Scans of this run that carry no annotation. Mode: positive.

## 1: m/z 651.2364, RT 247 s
337.113:100 338.117:21 648.379:18 648.882:12 649.380:7

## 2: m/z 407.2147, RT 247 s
107.054:6 109.071:6 149.065:6 213.122:6 233.124:13 251.131:47 252.138:12 257.047:15 265.146:5 267.061:5 293.144:18 294.153:7 333.208:7 389.208:11 405.198:31 407.215:100

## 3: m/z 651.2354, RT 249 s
337.113:100 338.116:17 648.375:12 648.882:6

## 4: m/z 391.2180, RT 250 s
125.098:4 245.141:3 251.132:4 333.174:3 373.210:4 389.202:8 389.259:100 391.221:28

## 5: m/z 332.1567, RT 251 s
105.035:23 149.063:100 150.067:10

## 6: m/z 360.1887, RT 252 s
105.036:69 106.040:9 111.079:5 125.100:9 133.100:4 139.080:4 149.063:4 151.074:4 153.095:5 155.110:6 163.079:100 164.083:8 181.092:4 247.091:10 265.098:4

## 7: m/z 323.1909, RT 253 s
131.089:6 143.089:7 149.063:6 149.095:7 157.104:6 165.095:9 183.107:7 215.025:10 305.179:11 321.176:23 323.190:100

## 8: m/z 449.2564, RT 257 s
111.086:10 123.046:9 123.083:9 125.096:10 137.064:10 139.078:14 151.079:10 161.101:8 165.091:11 167.073:25 183.106:8 191.106:9 195.103:9 227.129:22 233.091:12 243.125:10 245.145:18 335.152:8 335.194:15 431.230:9 447.199:11 447.241:23 449.261:100

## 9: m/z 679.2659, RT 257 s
335.187:4 337.113:55 338.117:10 351.217:6 363.189:6 365.144:100 365.204:7 366.145:19

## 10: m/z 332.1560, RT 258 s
105.036:18 149.063:100 150.066:8 209.123:3

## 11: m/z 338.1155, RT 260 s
105.036:18 137.103:9 289.100:11 335.188:30 336.194:100 338.115:43

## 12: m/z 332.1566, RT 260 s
105.037:22 149.063:100 150.066:9 209.122:7

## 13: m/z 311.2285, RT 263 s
93.073:5 105.036:42 105.072:7 107.088:8 119.088:8 121.072:6 121.105:6 123.085:12 125.060:5 125.098:7 131.081:6 135.085:11 137.099:6 140.996:4 147.122:6 149.063:100 149.100:12 151.112:7 163.118:6 165.131:6 187.115:5 207.139:6 209.121:5 215.041:7

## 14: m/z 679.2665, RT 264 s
337.112:56 338.115:10 365.145:100 365.197:5 366.149:23 367.150:4 367.216:4

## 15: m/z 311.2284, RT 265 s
95.088:5 105.038:34 105.072:6 119.084:5 123.083:17 125.100:9 143.087:5 149.062:100 173.101:5 179.008:5 197.016:4 205.095:5 215.026:10 309.172:9 309.208:6

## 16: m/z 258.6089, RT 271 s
95.052:4 105.036:100 106.041:12 160.994:3 163.079:45 164.082:4 179.005:13 197.016:23 215.027:42 216.031:4 233.037:3

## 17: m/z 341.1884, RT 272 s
79.057:5 105.037:99 106.041:10 123.085:7 131.005:7 145.105:11 149.016:11 149.097:6 150.985:11 161.099:6 163.079:100 169.000:10 179.008:6 197.016:10 209.029:8 213.118:10 215.026:18 222.125:6 229.086:5 230.995:5 231.095:7 247.095:6 253.020:8 258.108:8 269.106:8 271.128:6 287.127:21 295.096:8

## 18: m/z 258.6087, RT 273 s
95.052:5 105.036:100 106.040:9 160.995:3 163.079:41 164.083:5 179.006:11 197.017:22 215.027:34

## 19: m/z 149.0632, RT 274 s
77.041:21 95.052:34 105.038:100 106.041:11 149.063:22

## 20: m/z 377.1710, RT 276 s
105.037:19 145.073:8 154.079:3 160.995:8 166.062:3 173.051:3 179.007:15 191.065:8 197.017:33 197.088:20 206.092:13 209.073:11 215.028:59 216.030:6 233.039:4 255.060:4 258.107:100 259.109:4 277.082:8 295.093:41 296.097:5 313.103:27

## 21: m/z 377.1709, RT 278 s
105.036:28 145.073:11 160.994:7 173.053:5 179.007:22 191.062:11 197.018:44 197.087:23 206.092:9 209.074:11 215.028:67 216.030:5 233.040:6 237.047:4 255.058:5 258.107:100 259.112:5 277.082:7 295.092:46 296.093:6 313.103:28 314.107:4

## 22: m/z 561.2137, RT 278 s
160.997:4 163.078:4 179.007:6 197.018:22 215.028:36 255.059:7 261.117:14 262.121:7 277.085:8 295.091:42 296.098:9 297.095:3 313.101:63 314.108:9 321.176:7 323.089:100 323.189:11 324.093:16 325.091:6 325.205:3 341.099:87 342.103:15 343.104:4 515.206:8

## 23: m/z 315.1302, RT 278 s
105.036:30 149.063:100 150.067:11

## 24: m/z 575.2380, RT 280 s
259.099:4 261.115:60 262.118:9 337.112:100 338.116:21 339.119:4

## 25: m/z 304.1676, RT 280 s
105.036:34 105.079:5 149.065:7 160.992:10 173.052:11 179.005:26 180.013:8 189.048:6 191.065:12 197.017:67 198.019:9 209.071:8 213.085:12 215.027:100 216.030:9 217.081:7 229.079:13 231.096:35 233.037:6 243.097:11 247.091:26 251.101:10 269.112:53 270.114:16 271.128:16 287.123:69 288.126:8 295.092:9

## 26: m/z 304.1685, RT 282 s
105.034:15 106.038:6 131.008:7 151.080:7 160.995:19 173.052:7 179.005:28 189.050:7 191.062:14 197.016:59 207.061:10 209.070:11 213.084:15 215.028:100 216.031:12 217.072:7 229.089:8 231.094:10 243.093:7 247.092:19 251.103:14 253.122:6 269.112:41 271.121:10 287.121:74 288.121:10 289.130:6 295.094:20

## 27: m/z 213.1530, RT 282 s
77.041:12 79.059:5 81.075:5 91.057:10 93.070:6 95.053:19 105.037:100 105.073:6 106.040:6 133.107:5 149.062:47 150.066:17

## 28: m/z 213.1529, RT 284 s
77.042:5 81.073:8 91.057:5 95.051:16 95.088:5 105.036:100 105.073:5 106.040:10 119.087:6 133.101:4 149.063:50 150.072:5 169.080:5 193.079:4

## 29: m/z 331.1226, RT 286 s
105.036:22 149.063:100 150.067:5 331.123:14

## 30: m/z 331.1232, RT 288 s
105.037:27 149.063:100 150.067:12 177.091:5 331.123:7

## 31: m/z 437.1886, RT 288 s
125.099:7 126.104:4 133.104:3 171.103:6 175.116:12 189.118:10 190.118:3 215.027:4 227.131:9 228.136:10 235.139:21 245.145:11 246.148:14 317.143:4 377.166:19 378.165:4 398.238:3 417.273:4 434.239:3 434.278:4 435.097:3 435.173:100 435.280:31 437.185:13

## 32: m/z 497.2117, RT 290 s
117.072:6 131.091:4 175.115:14 176.122:3 235.139:7 257.120:5 259.099:17 260.102:4 261.115:100 262.122:6 317.142:7 318.148:3 377.165:19 378.168:5 437.187:25 438.192:5 497.210:36

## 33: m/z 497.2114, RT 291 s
131.090:3 133.105:8 135.084:3 149.100:3 175.115:15 176.121:3 215.028:3 235.136:13 236.141:4 257.123:5 259.100:24 261.115:100 262.120:17 285.068:3 317.142:12 377.165:25 378.171:6 437.190:32 438.190:7 494.256:4 495.237:4 497.213:39

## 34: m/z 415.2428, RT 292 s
79.057:6 83.088:7 95.092:4 97.104:36 105.035:6 107.088:22 121.105:4 125.099:100 126.100:5 127.082:4 131.090:4 133.104:7 135.085:9 143.111:4 149.062:17 153.093:9 167.106:4 171.107:27 175.116:4 189.115:38 205.127:4 227.133:44 228.138:5 245.142:4 261.114:6 336.199:4 397.230:5 415.242:28

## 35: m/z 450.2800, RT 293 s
97.104:15 107.089:4 125.099:34 135.082:7 149.100:3 153.095:9 171.107:29 172.107:5 189.117:27 227.132:100 228.136:15 245.144:63 246.149:10 301.105:7 333.174:3 397.232:22 398.232:4 415.243:29 416.246:7 447.245:7 447.290:3 448.255:3

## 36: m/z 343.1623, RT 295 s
91.054:6 95.087:5 105.037:100 105.073:5 106.040:4 119.091:4 123.084:5 133.104:5 139.116:5 145.104:7 155.117:5 163.078:84 164.084:12 209.117:5 211.139:4 215.027:5 285.078:4 301.102:4

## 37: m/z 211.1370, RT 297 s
95.052:14 105.007:5 105.036:100 105.074:3 106.039:5 149.062:45 150.067:4 152.069:4 153.073:3

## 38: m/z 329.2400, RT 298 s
81.037:3 93.072:5 95.053:5 95.088:6 97.104:4 105.036:23 105.074:4 107.088:5 109.103:4 111.084:4 121.104:6 125.100:4 131.088:4 133.102:4 135.083:4 139.115:7 147.118:8 149.063:100 149.099:7 150.068:6 153.096:7 165.132:7 173.123:4 175.118:5 193.126:17 211.138:18 275.208:3 293.216:16

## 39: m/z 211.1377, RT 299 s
77.035:3 82.989:3 91.055:5 95.052:20 95.088:4 105.037:100 105.068:4 106.039:4 149.063:54 150.072:5

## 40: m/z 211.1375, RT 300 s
77.043:6 81.073:7 91.061:4 95.052:15 95.092:3 105.036:100 106.042:3 109.068:3 149.064:44

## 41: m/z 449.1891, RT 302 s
105.033:2 121.105:4 133.100:1 139.114:2 141.092:2 149.061:2 149.100:2 153.098:2 189.114:3 191.113:2 193.123:2 227.133:5 233.085:4 241.147:2 245.148:3 259.158:4 261.117:2 285.075:2 333.045:2 333.101:29 333.204:2 334.107:4 351.225:4 447.247:9 449.189:100

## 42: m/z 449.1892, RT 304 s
121.109:2 125.100:6 139.115:2 149.099:2 151.114:3 189.118:4 203.131:3 209.125:2 215.030:3 227.134:4 229.072:4 233.082:2 245.146:4 251.135:3 259.161:3 261.117:3 271.210:2 333.102:18 334.104:6 447.244:11 447.287:6 449.189:100

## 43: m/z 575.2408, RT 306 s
143.089:4 201.129:5 261.116:55 261.153:3 262.119:10 337.113:100 338.116:24 365.144:23 366.148:6

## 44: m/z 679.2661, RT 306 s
337.113:58 338.114:13 347.192:4 349.207:4 351.223:6 353.109:28 363.216:3 365.146:100 366.149:23 367.130:4 367.191:4 367.218:4 369.200:4 385.199:3 677.393:3

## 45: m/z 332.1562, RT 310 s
105.036:24 121.032:14 149.063:100 150.066:10 165.058:15

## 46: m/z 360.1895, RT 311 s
105.036:75 106.039:5 149.059:10 163.080:100 164.083:8 165.093:6 193.053:6

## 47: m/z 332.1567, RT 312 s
105.037:19 121.031:11 149.063:100 150.066:12 165.058:17

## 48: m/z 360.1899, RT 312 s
105.037:67 106.039:6 149.026:6 149.064:23 151.115:8 163.079:100 164.078:7 193.048:5 209.060:7

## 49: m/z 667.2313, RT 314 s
227.147:6 335.190:7 335.223:5 337.112:88 338.115:18 339.118:4 353.109:100 354.113:21 355.112:4 549.246:5 609.266:10

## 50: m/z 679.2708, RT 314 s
335.194:6 335.230:3 337.113:53 338.115:9 351.228:4 353.109:71 353.239:4 354.114:6 365.145:100 365.207:3 366.149:26 367.124:10 677.356:4 677.401:6

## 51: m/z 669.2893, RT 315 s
143.084:3 169.105:9 185.134:4 227.148:17 228.152:4 287.171:10 309.150:4 337.112:96 337.207:3 338.115:19 339.119:4 353.108:100 353.206:3 353.237:5 354.113:27 369.175:5 429.198:12 489.220:14 490.225:6 549.242:27 550.249:9 609.268:55 610.269:14 611.271:4 622.044:6 667.346:4 669.288:88

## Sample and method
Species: Homo sapiens
MS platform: maXis
Preparation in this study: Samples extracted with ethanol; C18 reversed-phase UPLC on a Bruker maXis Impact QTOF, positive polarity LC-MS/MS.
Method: C18 RP-UPLC maXis Impact positive mode
Material: skin swab
Clinical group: healthy late preterm infant
MassIVE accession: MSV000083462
